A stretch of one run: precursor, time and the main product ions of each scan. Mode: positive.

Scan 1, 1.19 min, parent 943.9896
• 943.9938  100.0
• 941.4680  3.3
• 940.9834  10.4
• 922.0081  2.6
• 877.9006  2.3
• 749.9487  2.2
• 617.7729  2.5
• 516.7320  2.1
• 459.4236  3.4
• 233.1278  2.6

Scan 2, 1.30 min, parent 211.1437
• 211.1416  100.0
• 194.1170  5.8
• 183.1460  17.7
• 154.0874  7.6
• 154.0699  12.5
• 152.9486  6.4
• 138.1465  8.0
• 125.9848  5.8
• 98.0596  15.3
• 86.1003  10.7

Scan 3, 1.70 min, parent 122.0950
• 122.0967  17.4
• 107.0562  8.4
• 105.0702  100.0
• 88.0251  18.7

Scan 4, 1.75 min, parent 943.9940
• 943.9928  100.0
• 941.4902  12.3
• 940.9949  14.0
• 849.6469  6.5
• 677.9981  10.6
• 549.2770  7.5
• 533.0389  6.3
• 434.0387  6.3
• 394.8809  6.5
• 235.1412  6.3

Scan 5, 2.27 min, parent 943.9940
• 943.9930  100.0
• 941.4755  8.3
• 940.9862  14.3
• 712.8505  6.2
• 510.8606  7.8
• 441.4643  7.4
• 434.4150  7.8
• 413.8645  6.7
• 391.4086  10.1
• 188.9457  5.8

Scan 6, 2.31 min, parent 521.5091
• 507.5086  21.9
• 498.4920  100.0
• 454.9367  15.9
• 451.5002  15.4
• 442.4869  34.3
• 433.4745  14.9
• 395.4845  32.8
• 386.4779  15.9
• 303.9406  21.9
• 300.0555  17.4

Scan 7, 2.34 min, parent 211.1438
• 211.1413  100.0
• 188.0148  11.5
• 154.0741  9.9
• 153.0643  7.5
• 152.9364  9.1
• 114.0902  10.7
• 110.0610  8.7
• 100.0754  9.5
• 98.0599  20.6
• 84.9649  13.0

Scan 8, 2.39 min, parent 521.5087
• 498.4925  100.0
• 452.0200  40.8
• 451.9579  15.1
• 451.4950  34.5
• 442.4855  52.0
• 420.0049  17.0
• 395.4845  25.2
• 369.1877  18.0
• 247.0114  15.1
• 121.9562  15.1

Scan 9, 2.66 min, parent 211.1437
• 211.1457  100.0
• 182.9830  7.0
• 167.9777  7.8
• 165.1039  6.8
• 165.0715  6.5
• 154.0719  8.3
• 114.0915  6.8
• 113.1090  4.9
• 97.0782  5.2
• 86.0931  9.4

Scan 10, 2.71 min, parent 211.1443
• 211.1462  100.0
• 181.0527  6.4
• 166.1175  6.7
• 165.1340  9.3
• 154.0720  7.8
• 132.0276  7.3
• 99.0608  7.6
• 86.0970  9.6
• 84.9584  6.4
• 81.0710  10.2

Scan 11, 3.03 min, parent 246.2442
• 246.2446  100.0
• 229.0546  9.7
• 227.0789  8.6
• 185.0952  7.9
• 183.9560  13.5
• 181.1121  13.1
• 164.1163  8.2
• 131.0527  16.9
• 120.0801  29.6
• 105.0344  9.4

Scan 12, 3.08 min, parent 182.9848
• 179.0015  15.3
• 167.1451  10.8
• 159.0140  12.2
• 148.9767  11.7
• 141.9573  100.0
• 138.9770  11.3
• 133.0456  13.1
• 113.9636  10.8
• 106.9375  10.8
• 84.9605  10.4

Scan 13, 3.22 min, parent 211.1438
• 211.1462  100.0
• 185.1774  9.0
• 171.0955  6.0
• 155.1396  9.6
• 138.1324  7.3
• 127.0829  7.3
• 115.0943  9.0
• 98.0604  17.3
• 86.0983  18.3
• 82.0244  6.0

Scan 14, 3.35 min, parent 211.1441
• 211.1454  100.0
• 197.1266  8.8
• 186.9714  10.9
• 184.1084  11.2
• 183.1473  10.9
• 140.1397  10.2
• 138.1273  9.5
• 127.0085  10.5
• 111.0772  9.5
• 98.0557  8.5

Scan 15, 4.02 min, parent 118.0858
• 118.0848  100.0
• 94.9483  10.9

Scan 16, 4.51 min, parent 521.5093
• 507.5048  33.2
• 498.4946  45.3
• 489.4916  14.4
• 485.3558  13.0
• 451.4922  100.0
• 442.9893  13.0
• 442.4905  29.2
• 388.0554  16.6
• 348.9535  15.2
• 275.8724  13.5

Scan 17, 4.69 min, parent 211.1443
• 211.1459  100.0
• 197.1260  10.3
• 183.1465  21.7
• 154.0757  13.3
• 153.1254  12.5
• 145.0495  12.5
• 140.1348  19.0
• 99.0806  8.7
• 98.0703  16.7
• 86.0969  36.9

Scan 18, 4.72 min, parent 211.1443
• 211.1460  100.0
• 183.1454  12.2
• 178.0982  8.8
• 167.0169  10.6
• 157.0339  9.3
• 129.9370  10.6
• 114.0905  8.5
• 98.0584  10.3
• 87.0984  8.2
• 84.9593  8.2

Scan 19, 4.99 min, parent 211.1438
• 211.1454  100.0
• 207.0382  6.9
• 170.9252  6.7
• 154.0729  12.9
• 148.9404  4.6
• 138.1324  4.6
• 133.9664  6.2
• 129.9337  4.6
• 116.9304  6.0
• 86.0968  22.1

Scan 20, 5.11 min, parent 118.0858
• 118.0843  100.0
• 96.9940  4.6
• 76.9320  18.5

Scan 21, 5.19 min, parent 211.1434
• 211.1462  100.0
• 196.1234  8.1
• 183.1743  7.8
• 168.9668  4.8
• 154.0745  5.3
• 153.0644  7.8
• 136.0815  5.9
• 131.9265  5.0
• 86.0976  22.4
• 84.9574  5.6

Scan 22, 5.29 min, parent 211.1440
• 211.1472  100.0
• 188.1248  19.3
• 187.0495  12.5
• 179.0763  11.3
• 158.1041  15.5
• 154.0761  11.7
• 119.0722  11.3
• 96.0827  9.6
• 86.1024  11.3
• 86.0920  10.5

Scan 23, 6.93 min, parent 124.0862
• 124.0869  100.0
• 124.0627  7.8
• 124.0350  4.1
• 123.0907  17.5

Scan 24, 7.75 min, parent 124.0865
• 124.0861  100.0
• 83.0607  8.7

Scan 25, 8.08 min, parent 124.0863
• 124.0859  100.0
• 83.0598  11.2

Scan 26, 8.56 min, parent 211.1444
• 211.1460  100.0
• 183.1444  6.7
• 175.0346  7.1
• 170.1927  9.3
• 154.0702  7.5
• 151.0821  10.4
• 140.1473  13.4
• 114.0922  7.1
• 98.0600  7.8
• 86.0965  6.7

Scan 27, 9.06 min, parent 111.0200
• 106.0151  16.8
• 98.0090  57.5
• 97.0092  47.8
• 94.0484  14.2
• 93.0035  22.1
• 88.0034  100.0
• 79.0625  9.7
• 79.0007  65.5

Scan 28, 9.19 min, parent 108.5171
• 91.0526  89.6
• 78.9976  100.0

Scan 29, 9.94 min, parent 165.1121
• 165.1092  100.0
• 148.0829  19.5
• 147.0915  11.2
• 125.0834  22.4
• 124.0854  15.6
• 120.0838  7.4
• 107.0594  8.9
• 84.0439  6.8
• 83.0568  14.2
• 81.0397  6.8

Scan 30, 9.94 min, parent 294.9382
• 293.1740  12.4
• 254.2651  13.5
• 251.1468  11.6
• 250.1246  11.6
• 226.9480  23.2
• 208.0757  10.0
• 192.0842  10.4
• 158.9622  38.6
• 90.9757  100.0
• 83.0391  12.4

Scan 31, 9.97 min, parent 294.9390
• 226.9483  12.2
• 158.9644  66.0
• 157.9996  11.3
• 143.0573  9.7
• 141.1367  10.9
• 139.1433  9.7
• 111.1175  13.4
• 90.9754  100.0
• 84.0822  10.1
• 83.0907  10.9

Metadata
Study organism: Homo sapiens
MS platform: maXis
Preparation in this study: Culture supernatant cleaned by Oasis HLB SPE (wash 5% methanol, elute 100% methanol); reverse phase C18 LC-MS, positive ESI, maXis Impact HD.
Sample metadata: setting: aerobic; material: culture supernatant; extract: SPE, 100% methanol elution; medium: reinforced clostridial medium; method: C18 reverse phase, positive ESI, maXis Impact HD; strain: Gemella sanguinis M325
Dataset: HMP cultures full set
Repository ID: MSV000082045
